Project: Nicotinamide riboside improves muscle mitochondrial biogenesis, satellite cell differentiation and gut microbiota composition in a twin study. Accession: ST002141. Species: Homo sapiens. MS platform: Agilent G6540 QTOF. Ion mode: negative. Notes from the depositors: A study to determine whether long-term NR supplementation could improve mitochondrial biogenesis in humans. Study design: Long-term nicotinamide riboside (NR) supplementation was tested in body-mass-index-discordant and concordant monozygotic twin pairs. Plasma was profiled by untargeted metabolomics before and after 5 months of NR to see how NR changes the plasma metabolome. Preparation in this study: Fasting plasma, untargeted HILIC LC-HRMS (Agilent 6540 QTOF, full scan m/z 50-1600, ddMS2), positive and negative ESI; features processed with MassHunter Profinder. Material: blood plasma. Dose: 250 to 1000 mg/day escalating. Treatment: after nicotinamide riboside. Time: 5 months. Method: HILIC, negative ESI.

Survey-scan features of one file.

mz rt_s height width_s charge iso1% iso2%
547.000 351 8.4e2 6 - - -
649.008 352 8.1e2 4 - - -
522.995 352 7.9e2 12 - - -
593.000 352 8.9e2 51 - - -
601.001 352 8.6e2 6 - - -
306.995 352 8.0e2 10 - - -
262.993 353 1.1e3 8 - - -
418.989 353 8.7e2 7 - - -
432.995 354 1.2e3 18 - - -
318.989 354 9.1e2 10 - - -
394.984 354 7.9e2 10 - - -
551.001 354 9.8e2 29 - - -
637.002 354 9.0e2 54 - - -
358.993 355 1.1e3 6 - - -
718.993 355 8.2e2 4 - - -
444.994 355 8.2e2 19 - - -
584.999 355 7.8e2 10 - - -
368.991 355 1.1e3 39 - - -
801.001 355 8.4e2 57 - - -
456.996 355 8.3e2 23 - - -
406.996 355 7.9e2 19 - - -
416.996 356 9.7e2 35 - - -
486.992 356 8.1e2 6 - - -
602.999 356 8.0e2 10 - - -
452.994 357 1.0e3 9 - - -
314.988 357 9.1e2 4 - - -
472.997 357 8.3e2 21 - - -
422.997 357 8.1e2 23 - - -
348.994 357 8.0e2 28 - - -
444.988 357 7.9e2 4 - - -
446.993 357 7.7e2 13 - - -
318.984 358 9.5e2 6 - - -
324.992 358 1.0e3 6 - - -
466.999 358 7.9e2 14 - - -
230.988 359 8.9e2 20 - - -
590.997 359 8.4e2 50 - - -
622.998 360 7.9e2 18 - - -
474.998 360 7.7e2 7 - - -
424.992 360 1.0e3 17 - - -
407.000 360 7.8e2 6 - - -
440.997 361 1.2e3 21 - - -
268.986 361 1.1e3 25 - - -
418.996 361 1.0e3 3 - - -
344.987 361 1.0e3 15 - - -
526.995 361 8.0e2 20 - - -
669.002 362 8.7e2 20 - - -
505.001 362 8.3e2 28 - - -
228.991 362 8.2e2 13 - - -
633.002 362 9.2e2 9 - - -
701.004 362 8.8e2 4 - - -
492.996 362 8.5e2 22 - - -
564.998 363 8.6e2 20 - - -
438.995 363 8.0e2 4 - - -
306.999 363 7.9e2 6 - - -
350.994 363 8.9e2 12 - - -
487.001 363 8.6e2 21 - - -
523.000 363 8.0e2 4 - - -
500.995 364 9.4e2 42 - - -
432.994 364 8.7e2 9 - - -
468.990 364 8.7e2 18 - - -
408.991 365 1.0e3 13 - - -
300.992 365 1.0e3 27 - - -
490.995 365 8.9e2 31 - - -
434.992 365 8.3e2 18 - - -
476.987 365 8.0e2 7 - - -
621.007 366 9.8e2 10 - - -
524.996 366 8.3e2 21 - - -
648.998 366 8.0e2 20 - - -
701.021 366 7.8e2 6 - - -
424.990 366 8.0e2 5 - - -
192.990 366 7.8e2 7 - - -
342.991 367 9.9e2 10 - - -
540.996 367 9.0e2 46 - - -
583.000 367 8.3e2 4 - - -
482.991 368 9.6e2 7 - - -
516.997 368 9.0e2 21 - - -
532.997 368 8.6e2 29 - - -
470.992 368 8.8e2 17 - - -
588.992 368 8.3e2 18 - - -
389.006 369 8.1e2 2 - - -
452.995 369 1.0e3 6 - - -
438.998 369 9.6e2 7 - - -
446.998 369 7.9e2 6 - - -
454.989 369 7.8e2 4 - - -
567.000 370 9.2e2 35 - - -
294.984 370 8.1e2 7 - - -
458.994 371 9.1e2 51 - - -
599.001 371 9.0e2 33 - - -
180.988 372 9.0e2 6 - - -
612.995 372 8.5e2 4 - - -
400.991 373 8.9e2 6 - - -
338.994 373 8.5e2 16 - - -
620.999 373 8.0e2 15 - - -
632.993 373 8.0e2 11 - - -
529.003 373 7.7e2 7 - - -
578.997 374 8.0e2 21 - - -
706.999 374 7.8e2 23 - - -
314.994 374 1.0e3 20 - - -
356.994 375 1.1e3 21 - - -
256.987 375 1.0e3 8 - - -
488.997 375 8.9e2 28 - - -
482.998 375 8.8e2 5 - - -
496.995 375 8.3e2 2 - - -
569.001 375 8.2e2 15 - - -
498.999 376 1.2e3 22 - - -
642.997 376 8.5e2 72 - - -
631.002 376 8.2e2 28 - - -
306.998 376 8.1e2 13 - - -
422.997 376 8.0e2 15 - - -
719.003 376 7.9e2 26 - - -
723.011 376 7.8e2 4 - - -
276.996 376 1.2e3 4 - - -
226.994 376 1.1e3 40 - - -
274.993 376 9.6e2 15 - - -
432.995 376 9.3e2 6 - - -
408.994 376 9.2e2 7 - - -
416.998 376 8.9e2 12 - - -
381.101 376 8.7e2 2 - - -
334.993 376 8.3e2 12 - - -
550.997 376 8.2e2 15 - - -
426.993 376 8.1e2 34 - - -
436.995 376 8.0e2 21 - - -
594.996 376 8.0e2 24 - - -
418.996 377 1.2e3 6 - - -
298.995 377 1.0e3 13 - - -
286.991 377 8.6e2 3 - - -
619.001 377 8.3e2 7 - - -
480.995 377 8.3e2 20 - - -
342.987 377 8.2e2 6 - - -
428.999 377 8.2e2 9 - - -
629.001 377 8.2e2 20 - - -
647.001 377 8.0e2 8 - - -
410.992 377 9.3e2 23 - - -
549.000 377 8.8e2 26 - - -
747.003 377 8.2e2 31 - - -
452.993 378 9.3e2 12 - - -
400.996 378 9.0e2 10 - - -
659.001 378 8.7e2 37 - - -
284.997 378 8.2e2 14 - - -
294.987 379 1.1e3 34 - - -
492.994 379 9.6e2 14 - - -
484.996 379 8.9e2 51 - - -
503.002 379 8.9e2 6 - - -
745.000 379 8.3e2 35 - - -
470.997 379 9.0e2 14 - - -
756.993 379 8.0e2 8 - - -
415.001 379 7.9e2 4 - - -
635.004 379 7.8e2 9 - - -
566.999 380 9.6e2 9 - - -
606.997 380 8.1e2 15 - - -
468.996 380 7.9e2 4 - - -
308.998 380 1.1e3 24 - - -
368.989 380 1.0e3 21 - - -
729.006 380 8.7e2 10 - - -
734.991 380 8.5e2 17 - - -
342.991 380 8.2e2 6 - - -
739.004 380 8.0e2 23 - - -
250.994 380 7.8e2 10 - - -
615.003 380 7.7e2 19 - - -
438.994 381 7.8e2 28 - - -
324.993 382 1.0e3 12 - - -
343.000 382 9.3e2 9 - - -
131.046 382 8.9e2 3 - - -
394.993 382 8.3e2 8 - - -
508.994 383 1.1e3 12 - - -
1058.000 383 1.0e3 7 - - -
302.989 383 1.0e3 11 - - -
392.996 383 9.3e2 31 - - -
230.989 383 9.2e2 9 - - -
388.997 383 8.7e2 15 - - -
346.994 383 8.4e2 26 - - -
512.999 383 8.2e2 21 - - -
1033.995 384 9.5e2 34 - - -
1405.014 384 9.0e2 7 - - -
553.006 384 8.1e2 6 - - -
352.995 384 7.8e2 18 - - -
376.987 384 1.1e3 9 - - -
1382.027 384 9.4e2 6 1 104 61
291.084 384 9.4e2 6 - - -
544.999 384 9.1e2 24 - - -
710.998 384 8.6e2 15 - - -
280.990 384 8.4e2 7 - - -
348.994 385 9.0e2 9 - - -
376.993 385 8.6e2 15 - - -
378.990 385 8.5e2 3 - - -
300.996 385 7.8e2 9 - - -
1035.016 385 1.2e3 7 - - -
473.000 385 7.8e2 22 - - -
711.995 386 1.2e3 8 - - -
534.994 387 1.0e3 7 - - -
314.990 387 1.0e3 15 - - -
1080.987 387 8.3e2 7 - - -
708.994 387 8.1e2 12 - - -
450.994 387 1.1e3 12 - - -
522.999 387 9.9e2 22 - - -
711.986 387 9.5e2 9 - - -
460.997 387 8.4e2 26 - - -
427.000 387 7.8e2 5 - - -
306.996 387 7.8e2 10 - - -
386.992 388 9.6e2 10 - - -
307.001 388 8.7e2 13 - - -
340.997 388 8.6e2 4 - - -
604.996 388 8.5e2 14 - - -
600.997 388 7.9e2 10 - - -
276.993 388 1.2e3 48 - - -
440.999 388 1.0e3 11 - - -
516.994 388 9.2e2 21 - - -
384.992 388 8.9e2 22 - - -
494.993 388 8.2e2 7 - - -
316.988 389 8.5e2 7 - - -
360.994 389 8.0e2 47 - - -
368.991 390 9.8e2 22 - - -
565.000 390 8.3e2 35 - - -
390.997 390 9.9e2 28 - - -
254.988 390 9.3e2 8 - - -
434.993 390 9.0e2 23 - - -
370.996 390 9.0e2 15 - - -
532.996 390 8.0e2 15 - - -
535.002 390 8.0e2 15 - - -
446.995 390 8.0e2 17 - - -
430.995 390 7.9e2 13 - - -
648.992 391 8.3e2 11 - - -
422.996 391 1.0e3 21 - - -
695.002 391 7.9e2 10 - - -
514.998 392 8.8e2 48 - - -
396.995 392 8.8e2 23 - - -
406.996 393 9.2e2 42 - - -
372.997 393 8.9e2 6 - - -
356.996 393 1.1e3 34 - - -
358.995 393 1.1e3 20 - - -
550.999 393 1.0e3 4 - - -
703.003 394 8.5e2 9 - - -
256.986 394 8.0e2 21 - - -
692.995 394 7.8e2 10 - - -
256.990 395 9.7e2 5 - - -
480.995 395 8.5e2 23 - - -
380.997 395 8.4e2 22 - - -
464.995 395 8.4e2 13 - - -
259.002 395 8.3e2 37 - - -
474.995 395 8.1e2 7 - - -
338.994 396 1.1e3 8 - - -
542.998 396 1.0e3 15 - - -
623.002 396 8.2e2 35 - - -
454.991 396 8.0e2 6 - - -
424.986 396 9.5e2 4 - - -
324.990 396 8.8e2 6 - - -
400.995 396 8.7e2 7 - - -
432.993 396 8.5e2 19 - - -
508.993 396 8.2e2 16 - - -
565.006 397 8.6e2 6 - - -
547.002 397 8.5e2 15 - - -
386.998 397 7.8e2 6 - - -
130.992 398 7.9e2 24 - - -
456.994 398 9.3e2 42 - - -
526.996 398 8.7e2 19 - - -
566.996 398 8.1e2 4 - - -
478.999 399 9.7e2 30 - - -
336.992 399 8.3e2 5 - - -
299.920 399 9.0e2 5 - - -
582.996 400 8.5e2 31 - - -
504.993 400 8.2e2 14 - - -
340.996 400 7.9e2 4 - - -
352.989 401 9.0e2 4 - - -
679.003 401 9.0e2 17 - - -
472.998 401 9.5e2 18 - - -
215.067 402 9.7e2 2 - - -
482.993 402 9.2e2 28 - - -
490.998 402 9.1e2 13 - - -
598.998 402 8.8e2 6 - - -
274.995 402 8.7e2 9 - - -
394.987 402 8.0e2 15 - - -
324.995 403 8.3e2 13 - - -
669.004 403 8.2e2 46 - - -
226.994 403 8.1e2 17 - - -
404.998 404 9.2e2 22 - - -
597.002 404 8.9e2 15 - - -
376.996 404 8.9e2 8 - - -
452.997 404 8.9e2 42 - - -
449.000 404 7.7e2 29 - - -
414.995 404 7.9e2 13 - - -
522.992 405 8.7e2 7 - - -
430.994 405 8.7e2 12 - - -
468.994 405 8.0e2 10 - - -
334.998 405 8.0e2 6 - - -
372.992 405 8.0e2 4 - - -
432.997 405 7.9e2 20 - - -
619.002 405 7.8e2 17 - - -
342.989 406 7.9e2 13 - - -
400.991 406 9.2e2 5 - - -
376.991 406 9.2e2 10 - - -
436.990 407 9.5e2 7 - - -
318.986 407 1.2e3 9 - - -
600.996 407 9.6e2 7 - - -
372.998 407 8.8e2 5 - - -
228.993 407 8.8e2 9 - - -
787.012 407 8.1e2 7 - - -
504.997 408 8.8e2 8 - - -
605.005 408 8.4e2 12 - - -
458.996 408 8.1e2 3 - - -
382.996 408 7.9e2 34 - - -
408.994 409 1.2e3 4 - - -
584.997 409 8.2e2 48 - - -
548.997 409 7.8e2 11 - - -
230.989 409 9.1e2 15 - - -
546.999 409 8.5e2 7 - - -
696.999 410 8.8e2 35 - - -
620.999 410 8.3e2 23 - - -
373.001 410 8.4e2 4 - - -
543.001 411 9.5e2 3 - - -
450.994 412 1.0e3 9 - - -
268.985 412 9.5e2 5 - - -
519.000 412 8.8e2 16 - - -
436.997 412 7.9e2 15 - - -
362.990 412 7.7e2 13 - - -
350.990 412 1.0e3 18 - - -
677.002 412 8.7e2 10 - - -
522.994 412 8.6e2 5 - - -
552.997 413 9.0e2 35 - - -
426.983 413 8.0e2 13 - - -
350.996 414 8.1e2 9 - - -
570.997 414 7.8e2 22 - - -
532.993 414 8.4e2 15 - - -
480.997 414 8.3e2 31 - - -
396.995 414 7.9e2 9 - - -
418.994 415 8.6e2 29 - - -
416.997 415 8.1e2 10 - - -
831.011 415 7.9e2 25 - - -
424.986 415 1.0e3 5 - - -
354.983 416 9.9e2 4 - - -
634.999 416 9.4e2 12 1 36 -
490.998 416 8.6e2 26 - - -
388.996 416 8.1e2 7 - - -
268.055 417 1.1e3 2 - - -
551.002 417 8.3e2 17 - - -
422.996 417 9.1e2 3 - - -
600.999 417 8.8e2 32 - - -
476.996 417 8.1e2 22 - - -
647.005 417 7.8e2 40 - - -
250.994 417 7.8e2 5 - - -
440.995 418 1.0e3 18 - - -
258.999 418 9.7e2 5 - - -
438.997 418 9.6e2 4 - - -
536.991 418 7.9e2 3 - - -
558.998 418 7.7e2 33 - - -
342.986 418 9.7e2 4 - - -
320.998 418 7.9e2 4 - - -
358.997 419 9.6e2 9 - - -
302.989 419 8.5e2 13 - - -
512.996 419 8.4e2 18 - - -
400.993 419 8.0e2 18 - - -
448.998 419 7.8e2 13 - - -
492.998 419 7.8e2 36 - - -
554.998 420 8.8e2 6 - - -
698.997 420 8.3e2 14 - - -
537.002 420 7.8e2 11 - - -
294.986 420 9.9e2 10 - - -
465.000 420 8.4e2 5 - - -
516.994 420 8.4e2 11 - - -
462.997 421 8.1e2 10 - - -
300.993 421 7.8e2 21 - - -
456.992 421 8.6e2 6 - - -
514.997 421 7.8e2 10 - - -
414.992 421 7.8e2 7 - - -
433.000 422 1.0e3 6 - - -
523.001 422 9.2e2 4 - - -
378.998 422 9.0e2 11 - - -
394.993 422 8.4e2 10 - - -
683.001 422 8.1e2 33 - - -
486.997 422 8.1e2 6 - - -
555.006 422 7.9e2 13 - - -
338.992 423 8.8e2 19 - - -
502.995 423 8.3e2 17 - - -
430.993 423 8.1e2 10 - - -
218.989 424 1.1e3 29 - - -
259.002 424 8.8e2 7 - - -
547.004 424 8.8e2 6 - - -
488.994 425 9.1e2 24 - - -
376.989 426 1.1e3 24 - - -
532.996 426 1.0e3 8 - - -
356.998 426 9.8e2 10 - - -
565.004 426 8.7e2 11 - - -
408.997 426 8.0e2 10 - - -
322.995 426 9.7e2 20 - - -
307.000 426 9.3e2 5 - - -
320.999 426 8.0e2 6 - - -
247.001 426 7.8e2 20 - - -
540.991 426 7.7e2 4 - - -
358.994 427 1.2e3 15 - - -
226.996 427 8.8e2 7 - - -
472.995 427 8.5e2 13 - - -
508.996 427 8.4e2 17 - - -
678.991 427 7.8e2 3 - - -
333.000 428 8.2e2 12 - - -
707.003 428 8.0e2 15 - - -
370.996 428 8.0e2 23 - - -
544.993 428 7.9e2 8 - - -
440.995 428 9.9e2 11 - - -
341.001 428 9.5e2 6 - - -
604.999 428 8.5e2 16 - - -
454.997 429 1.1e3 51 - - -
